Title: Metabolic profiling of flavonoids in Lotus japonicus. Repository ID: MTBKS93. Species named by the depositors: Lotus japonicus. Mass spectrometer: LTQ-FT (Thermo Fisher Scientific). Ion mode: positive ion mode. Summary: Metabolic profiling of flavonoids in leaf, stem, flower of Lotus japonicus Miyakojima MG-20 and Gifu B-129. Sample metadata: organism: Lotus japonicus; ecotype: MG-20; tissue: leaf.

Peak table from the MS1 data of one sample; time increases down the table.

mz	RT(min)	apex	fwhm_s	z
937.700	32.33	1.4e4	7	-
1035.297	32.34	2.3e4	9	-
937.450	32.37	1.5e4	11	-
378.035	32.39	5.3e4	4	-
249.206	32.39	3.6e4	10	-
562.842	32.42	1.4e4	18	-
550.848	32.44	1.8e4	38	-
380.032	32.44	1.8e4	6	-
376.038	32.53	6.4e4	47	-
378.035	32.58	5.8e4	15	-
260.111	32.59	3.7e4	4	-
1118.679	32.61	1.5e4	11	1
562.843	32.63	1.4e4	23	-
380.032	32.64	1.8e4	10	-
610.270	32.67	7.8e4	3	-
249.206	32.67	3.9e4	16	-
380.032	32.69	1.7e4	12	-
857.270	32.70	2.4e4	16	-
922.261	32.70	2.1e4	8	1
266.232	32.84	3.1e4	5	-
914.256	32.84	1.7e4	9	1
811.398	32.85	2.3e4	4	-
249.206	32.88	3.4e4	5	-
376.038	32.89	5.6e4	5	-
1101.655	32.89	2.0e4	22	-
610.275	32.90	7.1e4	3	-
266.232	32.91	3.1e4	5	-
810.391	32.92	9.1e4	3	-
235.180	32.94	1.4e4	8	-
376.038	32.97	5.7e4	5	-
697.197	32.97	2.3e4	9	-
679.118	32.97	2.0e4	21	-
358.086	32.97	1.8e4	8	-
633.121	32.98	4.9e4	16	1
249.206	32.98	3.7e4	5	-
1107.995	32.98	1.3e4	17	-
606.181	32.99	2.3e4	3	-
298.084	33.00	8.3e4	10	-
378.035	33.00	6.3e4	22	-
266.232	33.00	3.1e4	5	-
595.194	33.00	1.8e4	13	-
911.693	33.00	1.7e4	12	-
455.860	33.00	1.4e4	3	-
903.229	33.00	1.4e4	4	-
455.610	33.00	1.3e4	12	-
1205.454	33.01	7.2e4	3	-
1243.243	33.02	6.5e4	13	1
1204.443	33.02	3.0e4	16	-
817.989	33.02	2.5e4	14	-
1255.236	33.02	1.7e4	12	1
1211.258	33.03	5.5e4	14	-
433.113	33.03	5.2e4	9	-
757.219	33.03	4.6e4	8	-
297.588	33.03	1.9e4	9	2
1207.354	33.05	6.5e4	12	1
266.232	33.05	3.1e4	8	1
1228.283	33.05	3.1e4	13	1
605.645	33.05	2.1e4	14	2
1252.241	33.05	2.1e4	14	-
1210.304	33.05	1.9e4	11	-
819.986	33.05	1.7e4	13	-
604.401	33.05	1.5e4	10	-
603.176	33.05	1.4e4	6	2
1208.250	33.05	1.4e4	8	-
380.032	33.06	2.3e4	7	-
758.222	33.06	1.8e4	7	-
820.979	33.06	1.7e4	11	-
1101.655	33.06	1.6e4	6	-
903.732	33.06	1.4e4	8	-
814.988	33.08	8.7e4	14	1
1203.439	33.08	4.6e4	15	-
598.174	33.08	4.0e4	11	1
605.654	33.08	3.8e4	14	2
1191.330	33.08	3.5e4	9	-
1206.302	33.08	1.5e4	6	-
235.180	33.08	1.4e4	7	-
919.705	33.08	1.4e4	9	-
818.982	33.09	5.0e4	14	-
812.991	33.09	4.0e4	13	1
622.126	33.09	3.6e4	14	2
1253.237	33.09	2.4e4	12	1
626.122	33.09	2.2e4	14	1
446.138	33.09	1.3e4	9	-
1216.286	33.09	1.3e4	7	2
614.139	33.11	7.9e4	14	2
1227.280	33.11	5.4e4	12	-
1251.238	33.11	4.1e4	13	-
249.206	33.11	3.5e4	7	-
836.203	33.11	2.7e4	11	2
1061.275	33.11	2.4e4	9	1
462.161	33.11	2.3e4	13	-
751.868	33.11	2.2e4	17	-
751.617	33.11	2.1e4	9	2
308.574	33.11	1.5e4	16	2
445.134	33.12	4.9e4	11	-
271.188	33.12	2.7e4	6	-
1102.658	33.12	1.5e4	13	1
1133.283	33.12	1.4e4	7	2
1140.616	33.15	1.4e4	2	-
752.370	33.16	1.5e4	7	-
271.188	33.17	2.9e4	8	1
358.086	33.17	2.0e4	11	2
249.206	33.19	3.5e4	12	-
380.032	33.19	2.1e4	7	-
266.232	33.22	3.7e4	5	-
811.919	33.27	1.9e4	42	-
550.849	33.27	1.7e4	21	-
562.843	33.27	1.6e4	15	-
347.169	33.27	5.6e4	4	-
266.232	33.28	3.0e4	8	-
380.032	33.30	2.3e4	30	-
551.852	33.32	2.9e4	3	-
376.038	33.33	5.8e4	5	-
1126.641	33.34	1.4e4	5	-
786.281	33.34	6.2e4	8	1
665.171	33.34	2.3e4	9	-
589.191	33.34	2.2e4	8	-
378.035	33.36	5.9e4	13	-
271.188	33.38	2.6e4	3	-
791.237	33.38	1.6e4	9	-
550.848	33.38	1.5e4	7	-
379.039	33.38	2.6e4	10	-
611.286	33.40	2.3e4	8	-
786.257	33.40	1.6e4	3	-
304.641	33.44	1.5e4	17	2
570.323	33.46	3.5e4	3	-
376.038	33.47	5.9e4	8	-
266.232	33.47	3.3e4	8	-
1101.655	33.47	2.1e4	9	-
550.848	33.47	1.7e4	6	-
610.320	33.48	8.4e4	5	-
378.035	33.48	6.2e4	7	-
609.268	33.48	1.5e4	12	-
562.843	33.48	1.5e4	20	-
540.612	33.52	1.5e4	25	-
1121.735	33.53	1.5e4	6	-
249.206	33.55	4.1e4	17	-
266.232	33.58	3.4e4	8	-
1139.608	33.59	3.1e4	5	-
235.180	33.63	1.3e4	8	-
810.399	33.65	7.6e4	2	-
550.848	33.66	1.9e4	44	1
266.232	33.72	3.2e4	4	-
271.188	33.72	2.5e4	7	-
551.854	33.72	1.3e4	6	-
249.206	33.73	3.7e4	8	-
358.087	33.75	2.0e4	8	-
679.118	33.76	3.4e4	5	-
614.139	33.77	6.6e4	19	2
622.126	33.77	2.6e4	7	2
911.692	33.77	1.8e4	9	-
814.967	33.78	2.5e4	4	-
814.987	33.78	8.5e4	17	-
376.038	33.78	6.4e4	19	-
1251.237	33.78	4.0e4	17	-
812.991	33.78	3.7e4	16	-
1203.439	33.78	3.6e4	19	1
817.989	33.78	2.7e4	16	-
266.232	33.78	2.7e4	8	-
606.156	33.78	2.5e4	17	-
605.645	33.78	1.6e4	10	2
235.180	33.78	1.6e4	7	-
903.731	33.78	1.3e4	7	-
1227.280	33.80	5.1e4	16	1
820.979	33.80	1.7e4	8	-
1125.644	33.80	1.3e4	6	-
298.585	33.81	1.6e4	13	-
249.206	33.83	4.5e4	5	-
903.230	33.83	1.4e4	7	-
378.035	33.84	7.4e4	22	-
298.083	33.84	6.6e4	15	2
757.218	33.84	5.6e4	9	1
433.113	33.86	5.5e4	13	1
1210.301	33.87	4.6e4	3	-
297.588	33.87	2.6e4	13	1
1229.285	33.87	1.3e4	16	-
1189.324	33.89	9.0e4	8	1
912.222	33.89	7.2e4	17	-
1211.257	33.89	5.1e4	17	-
249.206	33.89	4.0e4	4	-
605.654	33.89	4.0e4	17	-
815.991	33.89	3.1e4	18	-
1252.240	33.89	2.5e4	16	-
266.232	33.89	2.5e4	4	-
595.128	33.89	1.9e4	6	-
377.041	33.90	2.9e4	3	-
818.982	33.90	5.0e4	16	-
271.188	33.90	3.2e4	9	-
816.985	33.92	8.3e4	16	-
912.723	33.92	3.1e4	16	-
1253.237	33.92	2.7e4	16	1
1243.243	33.94	6.1e4	17	1
1206.350	33.94	1.7e4	16	1
455.610	33.94	1.6e4	15	-
813.245	33.95	4.7e4	8	-
626.122	33.95	2.1e4	17	-
819.985	33.95	1.7e4	14	-
703.085	33.95	1.5e4	9	-
618.151	33.97	4.4e4	23	-
807.236	33.97	3.7e4	8	2
249.206	33.97	3.6e4	5	-
633.122	33.97	3.3e4	20	1
358.086	33.97	2.1e4	9	-
679.118	33.98	1.8e4	9	-
1104.316	33.98	1.3e4	5	2
911.191	34.01	5.2e4	3	-
271.188	34.01	3.2e4	8	-
433.113	34.01	1.8e4	3	-
1107.497	34.02	2.3e4	4	-
378.035	34.03	6.4e4	4	-
249.206	34.03	3.5e4	9	1
1101.655	34.03	2.0e4	8	-
609.268	34.04	1.8e4	7	-
810.394	34.07	8.8e4	2	-
631.802	34.07	1.6e4	5	-
562.843	34.08	1.7e4	71	-
617.137	34.09	8.6e4	4	-
378.035	34.11	6.0e4	21	-
609.268	34.11	1.7e4	15	-
1140.599	34.13	2.6e4	5	-
460.145	34.14	2.0e4	8	-
374.557	34.14	1.3e4	85	-
540.612	34.14	1.3e4	12	-
235.180	34.19	1.3e4	4	-
871.286	34.20	1.6e4	8	-
1126.635	34.23	4.3e4	5	-
266.232	34.25	3.8e4	5	-
271.188	34.25	2.5e4	7	-
321.144	34.25	1.7e4	5	-
297.583	34.25	1.4e4	10	-
235.180	34.25	1.4e4	4	-
304.640	34.28	1.3e4	7	2
1139.605	34.29	4.0e4	5	-
235.180	34.30	1.4e4	4	-
321.144	34.31	1.9e4	5	-
374.565	34.31	1.3e4	42	3
379.038	34.32	4.0e4	3	-
266.232	34.33	3.4e4	4	1
562.333	34.33	2.1e4	117	-
376.038	34.34	6.4e4	22	-
271.188	34.34	2.3e4	5	-
249.206	34.37	3.8e4	6	-
490.228	34.37	1.3e4	9	-
266.232	34.41	3.4e4	8	-
550.848	34.41	1.8e4	18	-
295.092	34.41	1.8e4	11	-
235.180	34.42	1.3e4	8	-
1139.597	34.46	4.3e4	3	1
376.038	34.47	6.3e4	6	-
271.188	34.47	2.6e4	9	-
235.180	34.48	1.3e4	3	-
763.205	34.50	2.0e4	8	-
370.612	34.52	1.6e4	7	2
610.268	34.52	5.1e4	3	-
570.325	34.53	1.6e4	23	-
378.035	34.56	5.6e4	7	-
249.206	34.56	4.0e4	9	-
927.652	34.56	2.1e4	5	-
266.232	34.58	3.2e4	7	-
835.288	34.58	2.4e4	21	-
927.737	34.59	3.1e4	7	-
817.988	34.59	1.3e4	26	-
587.123	34.60	8.2e4	3	-
810.388	34.60	6.4e4	3	-
1192.409	34.60	5.8e4	3	-
927.763	34.61	3.5e4	5	-
1043.607	34.61	2.8e4	14	-
835.388	34.61	2.1e4	13	-
696.158	34.61	1.6e4	5	-
433.113	34.61	1.3e4	11	-
1043.984	34.62	3.6e4	3	-
433.104	34.62	1.8e4	2	-
378.035	34.62	5.5e4	7	-
1192.836	34.62	1.5e4	8	-
271.188	34.64	3.0e4	14	1
759.445	34.64	2.0e4	9	-
1183.220	34.64	1.9e4	8	-
282.578	34.66	9.1e4	9	-
587.137	34.66	7.9e4	13	1
866.202	34.66	5.6e4	7	2
834.987	34.66	3.5e4	10	-
584.128	34.66	2.8e4	10	-
1167.259	34.66	2.1e4	7	-
1129.303	34.66	2.0e4	7	1
1148.275	34.66	2.0e4	7	2
603.111	34.66	1.9e4	10	-
1043.483	34.66	1.8e4	7	-
575.643	34.66	1.7e4	7	2
1146.329	34.66	1.7e4	8	1
1192.549	34.66	1.6e4	9	-
933.266	34.67	5.8e4	14	1
282.576	34.67	4.2e4	7	-
1173.428	34.67	3.3e4	10	1
927.763	34.67	2.9e4	13	-
834.887	34.67	2.0e4	7	-
927.647	34.68	4.9e4	4	-
1192.130	34.68	3.1e4	4	-
1104.707	34.68	2.1e4	4	-
927.874	34.69	2.2e4	15	-
584.630	34.69	1.6e4	8	-
816.964	34.70	1.4e4	4	-
835.087	34.70	3.6e4	16	-
266.232	34.70	3.3e4	9	1
759.353	34.70	3.1e4	6	-
759.262	34.70	1.9e4	7	-
1181.295	34.70	1.6e4	12	-
1043.733	34.72	3.0e4	8	-
759.535	34.72	2.1e4	9	-
835.487	34.72	1.9e4	5	-
835.188	34.73	2.5e4	6	-
1192.979	34.73	1.7e4	9	-
1192.687	34.74	7.7e4	3	-
1192.550	34.76	2.0e4	5	-
759.171	34.76	1.6e4	10	-
1043.480	34.76	1.4e4	5	-
249.206	34.78	4.1e4	11	-
927.985	34.78	2.1e4	7	-
927.540	34.78	1.5e4	7	-
617.147	34.78	1.4e4	13	-
1192.263	34.78	1.4e4	6	-
266.233	34.80	2.9e4	9	-
378.035	34.81	5.8e4	7	-
1119.678	34.82	2.7e4	6	-
381.033	34.82	2.1e4	3	-
835.489	34.83	2.4e4	6	-
1043.859	34.84	2.6e4	9	-
249.206	34.86	3.6e4	8	-
681.166	34.88	2.5e4	8	1
759.353	34.88	2.3e4	4	-
1192.408	34.89	1.6e4	4	-
266.232	34.92	2.9e4	5	-
549.254	34.92	1.5e4	8	-
376.038	34.94	6.5e4	54	-
769.276	34.94	2.9e4	11	-
304.641	34.94	1.4e4	10	2
377.039	34.95	6.8e4	3	-
540.947	34.95	5.1e4	3	-
551.351	34.95	3.8e4	132	-
1140.606	34.95	2.6e4	5	-
759.170	34.95	1.5e4	8	-
266.232	34.97	3.3e4	3	-
759.444	34.97	1.8e4	5	-
378.035	34.98	6.0e4	8	-
751.265	34.98	5.3e4	12	1
249.206	34.98	3.3e4	3	1
550.848	34.98	1.9e4	40	-
207.157	34.99	7.3e4	3	-
791.258	35.00	4.1e4	10	1
271.188	35.02	2.7e4	11	-
556.260	35.02	2.2e4	8	-
542.208	35.02	1.9e4	8	-
521.223	35.03	2.2e4	8	-
249.206	35.05	4.0e4	15	-
933.265	35.05	3.5e4	10	1
370.612	35.08	2.3e4	8	2
763.205	35.09	5.5e4	10	1
810.398	35.10	5.0e4	5	-
235.180	35.16	1.4e4	8	-
1003.328	35.17	1.7e4	11	-
1163.731	35.17	1.4e4	7	-
298.100	35.17	1.4e4	6	-
405.207	35.17	1.3e4	7	-
433.115	35.18	1.7e4	2	-
464.115	35.19	1.8e4	8	-
810.396	35.20	7.7e4	4	-
610.274	35.20	5.0e4	4	-
266.232	35.20	3.4e4	3	-
927.222	35.20	2.5e4	19	-
612.160	35.20	1.7e4	14	2
304.640	35.20	1.4e4	11	-
695.145	35.22	6.6e4	11	1
566.158	35.22	1.5e4	10	-
1025.314	35.23	1.4e4	3	-
540.609	35.24	1.9e4	2	-
551.856	35.24	1.7e4	9	-
550.848	35.25	1.6e4	7	-
314.123	35.25	1.3e4	5	-
378.035	35.27	6.1e4	8	-
565.155	35.27	5.1e4	10	-
1101.655	35.27	2.1e4	5	-
997.485	35.27	2.1e4	9	-
943.195	35.28	1.4e4	15	1
249.206	35.30	3.8e4	4	-
314.123	35.30	2.6e4	5	-
1102.659	35.30	1.5e4	7	-
380.033	35.31	6.5e4	3	-
266.232	35.33	3.0e4	6	-
350.144	35.33	1.7e4	10	-
997.198	35.33	1.6e4	7	-
655.100	35.34	1.5e4	18	-
646.098	35.34	1.4e4	11	-
997.628	35.34	1.4e4	9	-
250.211	35.35	4.4e4	4	-
464.615	35.35	1.9e4	3	-
314.123	35.36	3.7e4	4	-
249.206	35.36	3.6e4	6	-
615.168	35.38	2.2e4	12	1
647.106	35.38	2.2e4	17	1
319.079	35.38	1.8e4	17	-
631.133	35.38	1.7e4	19	-
